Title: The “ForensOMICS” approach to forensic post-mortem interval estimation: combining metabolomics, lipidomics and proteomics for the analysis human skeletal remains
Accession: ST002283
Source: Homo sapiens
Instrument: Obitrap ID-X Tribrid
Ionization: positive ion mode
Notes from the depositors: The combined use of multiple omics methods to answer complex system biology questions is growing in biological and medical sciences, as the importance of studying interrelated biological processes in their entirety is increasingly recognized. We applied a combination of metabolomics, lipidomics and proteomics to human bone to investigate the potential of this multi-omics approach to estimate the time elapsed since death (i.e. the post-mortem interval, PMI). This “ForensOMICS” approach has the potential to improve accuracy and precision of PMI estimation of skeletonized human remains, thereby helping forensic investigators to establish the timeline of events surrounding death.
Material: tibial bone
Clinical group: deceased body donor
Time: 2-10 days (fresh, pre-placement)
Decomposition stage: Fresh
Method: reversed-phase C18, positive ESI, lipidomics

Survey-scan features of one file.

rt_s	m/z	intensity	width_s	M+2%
365	1024.6803	7.3e5	5	-
365	754.6210	7.0e5	21	-
365	841.6975	6.9e5	23	-
365	1010.8202	6.8e5	14	-
365	973.6984	5.7e5	25	-
366	1001.7340	7.1e5	30	-
366	550.4208	5.1e5	18	-
367	535.9036	8.4e5	17	-
367	578.0804	5.8e5	93	-
367	519.0444	5.6e5	51	-
367	491.3760	5.4e5	14	-
368	838.6779	1.9e6	23	-
368	672.5782	1.7e6	12	-
368	800.6256	8.4e5	17	-
368	955.6862	6.3e5	39	-
368	920.6891	6.0e5	11	-
369	897.6851	5.1e5	51	-
370	673.5822	7.9e5	11	-
370	527.4042	1.6e6	28	-
370	577.7459	7.7e5	50	-
371	644.5479	2.4e6	9	-
371	549.4176	2.1e6	37	-
371	660.4867	1.3e6	15	-
371	483.4104	1.0e6	20	-
371	422.3859	9.9e5	12	-
371	378.3597	9.3e5	10	-
371	690.4974	9.2e5	6	-
371	466.4120	8.9e5	6	-
371	408.3702	8.6e5	20	-
371	592.7557	8.3e5	18	-
371	801.5864	7.6e5	38	-
371	364.3436	6.2e5	17	-
371	570.4227	5.7e5	16	-
371	436.3650	5.6e5	10	-
371	510.4019	5.3e5	11	-
371	534.3888	5.1e5	5	-
371	968.7398	3.6e6	23	-
371	681.9983	3.4e6	20	-
371	950.7303	3.2e6	43	-
371	593.4439	3.0e6	37	-
371	1006.7927	2.9e6	21	-
371	876.6944	2.8e6	4	-
371	992.7443	2.8e6	12	-
371	1004.7768	2.8e6	20	-
371	794.6159	2.7e6	13	-
371	600.4699	2.7e6	11	-
371	836.6624	2.7e6	24	-
371	667.4811	2.6e6	18	-
371	1008.8073	2.5e6	23	-
371	977.7495	2.4e6	17	-
371	1002.7605	2.4e6	11	-
371	615.9586	2.4e6	19	-
371	955.7656	2.3e6	26	-
371	790.5905	2.2e6	12	-
371	864.6932	2.2e6	17	-
371	948.7186	2.0e6	18	-
371	991.8021	1.9e6	20	-
371	857.6021	1.9e6	3	-
371	601.4415	1.8e6	20	-
371	835.5875	1.8e6	12	-
371	748.5389	1.7e6	11	-
371	1036.7739	1.7e6	5	33
371	1168.8535	1.6e6	5	-
371	926.7296	1.5e6	28	-
371	1124.8273	1.5e6	6	-
371	756.0353	1.5e6	16	-
371	985.7368	1.5e6	27	-
371	527.4365	1.4e6	17	-
371	571.9323	1.4e6	21	-
371	777.5462	1.4e6	10	-
371	452.3964	1.4e6	4	-
371	799.5624	1.4e6	7	-
371	496.4227	1.3e6	6	-
371	1020.7729	1.3e6	18	-
371	866.7086	1.3e6	8	-
371	863.6811	1.3e6	15	-
371	987.7627	1.2e6	5	-
371	763.6102	1.2e6	7	-
371	776.5746	1.2e6	4	-
371	540.4487	1.2e6	12	-
371	924.2723	1.2e6	6	83
371	699.5982	1.2e6	16	-
371	924.7140	1.2e6	17	-
371	957.7044	1.1e6	24	-
371	1023.7918	1.1e6	20	-
371	792.5652	1.1e6	13	-
371	901.6277	1.1e6	4	-
371	792.6368	1.1e6	6	-
371	964.7142	1.1e6	3	-
371	814.6785	1.1e6	17	-
371	966.7232	1.1e6	33	-
371	510.4381	1.1e6	4	-
371	905.6958	1.0e6	6	-
371	821.5722	1.0e6	3	-
371	942.7189	1.0e6	37	-
371	809.6339	1.0e6	15	-
371	967.8009	1.0e6	18	-
371	584.4748	9.8e5	4	-
371	930.7053	9.8e5	17	-
371	513.4208	9.7e5	6	-
371	1008.7404	9.7e5	7	-
371	883.7065	9.6e5	37	-
371	1096.7956	9.5e5	6	-
371	880.1159	9.1e5	6	-
371	834.6146	9.1e5	4	-
371	1000.7443	8.9e5	14	-
371	734.5234	8.7e5	11	-
371	496.3864	8.6e5	11	-
371	820.6693	8.5e5	16	-
371	984.7465	8.2e5	15	-
371	628.5014	8.2e5	4	-
371	584.4387	8.1e5	18	-
371	824.6983	8.1e5	6	-
371	469.3947	8.1e5	6	-
371	981.7017	7.8e5	15	-
371	953.3041	7.8e5	4	-
371	801.6284	7.7e5	12	-
371	728.5914	7.5e5	11	-
371	646.4712	7.1e5	17	-
371	771.0538	7.1e5	7	-
371	727.0278	7.0e5	13	-
371	924.1423	6.9e5	11	-
371	952.3031	6.8e5	3	-
371	766.6213	6.7e5	16	-
371	1140.8226	6.7e5	6	-
371	885.7209	6.3e5	17	-
371	716.5176	6.3e5	12	-
371	775.6100	6.2e5	12	-
371	705.0146	6.0e5	8	-
371	795.6563	5.9e5	12	-
371	1046.7883	5.9e5	8	-
371	779.6246	5.8e5	76	-
371	945.6545	5.8e5	6	-
371	744.5870	5.6e5	16	-
371	673.4967	5.5e5	6	-
371	997.6970	5.4e5	31	-
371	915.6947	5.2e5	32	-
371	870.7025	5.1e5	19	-
372	556.4434	2.8e6	7	-
372	988.7806	2.1e6	23	-
372	906.7043	1.7e6	12	-
372	688.5227	1.6e6	12	-
372	571.4626	1.4e6	12	-
372	840.6937	1.3e6	13	-
372	803.6033	1.2e6	10	-
372	645.4997	9.7e5	9	-
372	672.5278	8.1e5	6	-
372	818.6528	5.8e5	22	-
372	796.6678	7.8e5	8	-
372	1053.7718	5.6e5	4	-
372	702.5026	5.2e5	8	-
372	913.6768	5.1e5	14	-
373	698.5951	2.5e6	15	-
373	820.6319	2.3e6	13	-
373	827.6018	9.5e5	20	-
373	993.8169	9.2e5	13	-
373	1001.7339	5.4e5	9	-
375	995.7604	2.7e6	29	-
375	593.5152	1.1e6	9	-
375	891.7118	9.9e5	13	-
376	610.5426	6.8e5	8	-
376	835.6505	6.6e5	25	-
376	524.3763	6.0e5	21	-
377	575.5051	3.1e6	6	-
377	628.5525	3.1e6	11	-
377	862.6778	2.2e6	15	-
377	780.6367	2.1e6	22	-
377	809.6716	1.1e6	13	-
377	789.6245	9.3e5	14	-
377	600.5214	8.0e5	10	-
377	691.5771	5.3e5	4	-
377	514.4261	5.2e5	9	-
377	802.6404	1.1e6	13	-
378	579.9298	1.2e6	21	-
378	534.0541	6.4e5	37	-
378	1028.7765	5.3e5	28	-
380	683.6033	2.8e6	8	-
380	990.7977	2.6e6	20	-
380	609.5105	2.5e6	8	-
380	808.6679	2.4e6	14	-
380	1022.7878	1.7e6	20	-
380	786.6456	1.7e6	12	-
380	834.6845	1.4e6	10	-
380	447.3852	1.4e6	5	-
380	591.5001	1.3e6	8	-
380	782.6156	1.3e6	51	-
380	631.4926	9.2e5	10	-
380	607.0967	8.9e5	13	-
380	830.6709	7.8e5	17	-
380	803.6449	6.8e5	9	-
380	999.7124	6.8e5	20	-
380	810.6823	5.5e5	5	-
380	815.6822	5.3e5	16	-
380	888.6947	8.6e5	12	-
381	660.5238	6.1e5	16	-
382	842.6718	1.9e6	15	-
382	610.5140	8.4e5	9	-
382	869.6926	7.4e5	15	-
382	684.6071	7.1e5	7	-
382	636.5586	6.8e5	6	-
383	619.5312	3.5e6	8	9
383	601.5210	3.2e6	7	-
383	626.5373	3.0e6	10	-
383	862.6268	3.0e6	4	-
383	784.6309	1.8e6	15	-
383	659.5190	1.8e6	11	-
383	811.6502	1.6e6	68	-
383	956.7207	8.5e5	9	-
383	550.4208	5.1e5	14	-
383	840.6570	3.6e6	12	-
383	703.5163	2.4e6	6	-
383	636.5294	9.9e5	10	-
383	1184.8480	6.2e5	39	-
383	539.0517	5.5e5	4	-
385	698.3387	7.0e5	7	-
385	722.5506	1.4e6	6	-
385	787.5291	8.3e5	8	-
387	618.5190	5.7e5	20	-
387	371.2664	9.7e5	8	-
387	657.5083	7.7e5	13	-
387	721.5876	6.6e5	6	-
388	635.5264	2.1e6	12	-
388	708.8742	6.6e5	7	-
388	944.7408	6.8e5	3	-
390	617.5156	1.4e6	10	-
390	803.6018	1.4e6	8	-
390	852.6555	6.3e5	14	-
390	1021.7742	5.1e5	19	-
391	976.7462	3.2e6	24	-
391	806.6521	2.6e6	20	-
391	763.6097	2.0e6	8	22
391	832.6684	1.2e6	8	-
391	868.6882	1.1e6	10	-
391	575.5050	7.1e5	5	-
391	735.6149	7.0e5	8	-
391	1014.7889	6.5e5	25	-
392	972.7721	3.5e6	19	-
392	1004.7771	3.1e6	30	-
392	812.6620	2.9e6	14	-
392	796.6685	2.2e6	6	-
392	768.6366	1.8e6	8	-
392	824.6987	1.6e6	5	-
392	771.6178	1.2e6	12	-
392	907.7072	1.2e6	12	-
392	814.5787	1.1e6	2	-
392	656.5816	9.9e5	6	-
392	828.6854	9.8e5	5	-
392	761.6308	9.4e5	6	-
392	902.1284	9.3e5	5	-
392	823.6881	8.9e5	4	-
392	1038.8192	8.4e5	16	-
392	900.7119	8.0e5	21	-
392	756.5382	6.4e5	19	-
392	1053.7701	5.6e5	8	-
392	1026.8190	5.5e5	26	-
392	924.1417	5.5e5	9	-
392	749.0406	5.4e5	23	-
392	1064.8347	5.3e5	7	-
392	563.0706	1.0e6	8	-
392	836.5901	6.9e5	8	-
392	602.4447	6.2e5	38	-
393	770.6509	8.2e5	8	-
393	743.6213	6.6e5	6	-
393	820.5995	5.8e5	8	-
393	874.6794	5.8e5	8	-
394	797.6345	3.2e6	17	-
394	789.6251	2.0e6	8	-
394	1194.8205	2.9e6	5	35
394	829.6176	1.3e6	10	-
394	505.3918	1.2e6	41	-
395	609.5104	8.8e5	6	-
397	974.7847	5.2e5	17	-
399	957.7808	1.8e6	21	-
399	580.4315	6.1e5	6	-
399	583.0768	5.4e5	3	-
400	827.6019	6.4e5	18	-
400	635.5265	1.4e6	8	-
400	592.7557	6.4e5	45	-
400	958.7861	6.3e5	18	-
400	607.4311	5.1e5	10	-
401	956.7764	3.4e6	20	-
401	782.6525	2.1e6	10	-
401	1023.8302	8.5e5	12	-
401	1050.8547	7.4e5	11	-
401	940.6967	6.9e5	11	-
402	998.7872	2.9e6	34	-
402	778.6217	1.1e6	48	-
402	566.4792	6.1e5	5	-
402	985.8108	6.0e5	26	-
402	570.4224	5.0e5	26	-
403	711.5074	2.2e6	29	-
403	780.5532	7.9e5	6	-
403	1028.7807	8.1e5	19	-
403	1012.7697	5.5e5	31	-
404	636.7821	5.2e5	10	-
404	571.4304	2.5e6	38	-
404	638.4735	1.0e6	20	-
404	527.9062	9.0e5	31	-
404	607.4316	5.6e5	22	-
405	784.5872	3.5e6	13	17
405	932.7206	2.8e6	20	-
405	986.7664	2.5e6	28	-
405	958.7363	2.4e6	24	-
405	717.5929	2.0e6	5	-
405	794.6526	1.8e6	28	-
405	734.0223	1.6e6	39	-
405	941.7857	1.4e6	14	-
405	1022.8262	1.3e6	16	-
405	822.6848	1.3e6	14	-
405	800.0614	1.3e6	3	-
405	804.6381	1.1e6	12	-
405	579.9297	9.9e5	19	-
405	1020.8120	9.1e5	17	-
405	969.8161	8.8e5	14	-
405	728.5903	7.0e5	45	-
405	902.7135	6.7e5	18	-
405	683.0012	5.9e5	22	-
405	660.9883	5.4e5	18	-
405	778.5496	5.3e5	18	-
406	492.4795	3.5e6	5	-
406	563.4047	7.9e5	16	-
406	769.6022	5.2e5	9	-
406	754.5845	5.2e5	5	-
407	1053.7721	5.3e5	28	-
407	787.6484	5.1e5	13	-
407	971.7593	3.1e6	21	-
407	493.4829	1.1e6	5	-
407	795.6554	1.0e6	29	-
407	578.0803	8.6e5	7	-
408	533.7198	7.9e5	18	-
409	700.5734	1.6e6	5	-
409	727.5750	1.1e6	6	-
409	559.4407	5.9e5	5	-
410	777.5463	1.5e6	8	-
411	878.7101	1.8e6	9	20
411	994.8274	1.8e6	13	-
411	888.6941	1.7e6	14	-
411	631.4980	1.6e6	4	-
411	535.4020	1.3e6	18	-
411	452.3965	1.3e6	9	-
411	586.4403	1.0e6	4	-
411	422.3860	1.0e6	19	-
411	466.4121	9.2e5	20	-
411	408.3702	9.0e5	14	-
411	652.4509	8.7e5	4	-
411	378.3598	8.5e5	19	-
411	640.5896	8.1e5	4	-
411	510.4382	7.5e5	16	-
411	1048.8406	7.1e5	25	-
411	513.8906	6.6e5	23	-
411	866.1003	6.6e5	21	-
411	924.1429	6.5e5	9	-
411	572.4338	6.4e5	30	-
411	844.0870	5.8e5	33	-
411	532.3867	5.6e5	11	-
411	482.3709	5.5e5	38	-
411	578.4151	5.3e5	6	-
411	607.3929	5.3e5	2	-
411	554.4275	5.1e5	6	-
411	933.7230	1.6e6	29	-
411	557.9167	7.8e5	57	-
411	708.6030	7.0e5	6	-
411	505.8931	6.8e5	10	-
412	721.5596	7.9e5	5	-
412	592.4217	6.8e5	6	-
413	1168.8532	9.6e5	14	-
414	518.4949	2.9e6	5	-
414	720.5559	1.7e6	5	-
414	698.5586	1.3e6	7	-
414	820.6686	9.6e5	10	-
414	1025.8072	6.5e5	29	-
414	753.6377	6.2e5	4	-
414	726.5892	5.8e5	8	-
414	846.6841	5.5e5	19	-
414	550.4208	5.4e5	33	-
414	557.4149	1.2e6	32	-
414	383.3328	5.3e5	7	-
414	862.7167	5.1e5	14	-
415	483.3768	7.0e5	40	-
415	740.6193	6.3e5	7	-
416	536.1671	3.1e6	6	-
417	766.5782	1.0e6	6	-
418	538.1655	1.0e6	6	-
418	746.5667	3.0e6	20	-
419	810.6830	3.2e6	12	-
419	782.6525	2.9e6	12	-
419	635.5267	8.0e5	8	-
419	668.4844	7.5e5	8	-
419	491.3760	6.3e5	41	-
420	1000.2909	1.2e6	4	-
420	998.2911	1.0e6	4	-
420	902.7132	5.2e5	5	-
422	837.7032	2.2e6	8	-
422	948.7208	1.9e6	3	-
422	496.4229	1.5e6	21	-
422	747.5723	1.5e6	8	-
422	834.6147	1.2e6	17	-
422	652.5534	1.2e6	5	-
422	822.0748	1.1e6	4	-
422	1169.8571	1.0e6	16	-
